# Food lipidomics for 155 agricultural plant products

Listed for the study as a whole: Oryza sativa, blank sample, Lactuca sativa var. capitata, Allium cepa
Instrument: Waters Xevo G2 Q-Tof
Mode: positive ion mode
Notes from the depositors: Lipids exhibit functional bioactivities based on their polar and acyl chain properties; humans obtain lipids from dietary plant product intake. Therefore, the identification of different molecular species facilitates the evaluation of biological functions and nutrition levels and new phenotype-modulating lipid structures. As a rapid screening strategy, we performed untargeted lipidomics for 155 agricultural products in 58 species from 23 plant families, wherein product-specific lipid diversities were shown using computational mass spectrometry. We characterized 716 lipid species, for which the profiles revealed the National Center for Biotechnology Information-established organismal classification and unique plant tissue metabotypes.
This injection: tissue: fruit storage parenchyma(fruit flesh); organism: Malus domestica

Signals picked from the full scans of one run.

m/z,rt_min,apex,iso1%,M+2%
279.093,1.10,2.5e2,-,-
129.101,1.10,2.4e2,-,-
169.132,1.11,2.4e2,-,-
144.984,1.12,2.9e2,-,-
183.139,1.14,2.9e2,-,-
182.987,1.14,3.5e2,-,-
229.975,1.14,2.8e2,-,-
207.153,1.14,2.7e2,-,-
171.140,1.15,7.3e2,-,-
188.954,1.15,5.4e2,-,-
129.099,1.15,2.7e2,-,-
169.139,1.15,2.3e2,-,-
188.960,1.16,4.5e2,-,-
170.124,1.17,5.1e2,-,-
301.219,1.17,2.1e2,-,-
147.930,1.18,7.4e2,-,-
182.989,1.18,3.0e2,-,-
144.984,1.18,2.6e2,-,-
170.133,1.18,3.2e2,-,-
197.003,1.19,4.5e2,-,-
316.321,1.20,5.4e2,-,-
301.212,1.20,2.9e2,-,-
155.972,1.20,4.1e2,-,-
147.935,1.23,5.6e2,-,-
207.159,1.23,2.9e2,-,-
144.982,1.23,5.2e2,-,-
301.218,1.23,2.9e2,-,-
182.980,1.24,5.2e2,-,-
169.135,1.24,2.8e2,-,-
259.191,1.25,2.2e2,-,-
265.144,1.26,5.1e2,-,-
211.107,1.26,3.5e2,-,-
227.200,1.26,2.2e2,-,-
170.130,1.26,6.2e2,-,-
199.165,1.26,5.4e2,-,-
167.031,1.27,2.2e2,-,-
229.974,1.28,2.1e2,-,-
197.001,1.28,5.4e2,-,-
171.137,1.28,4.2e2,-,-
258.110,1.28,2.2e2,-,-
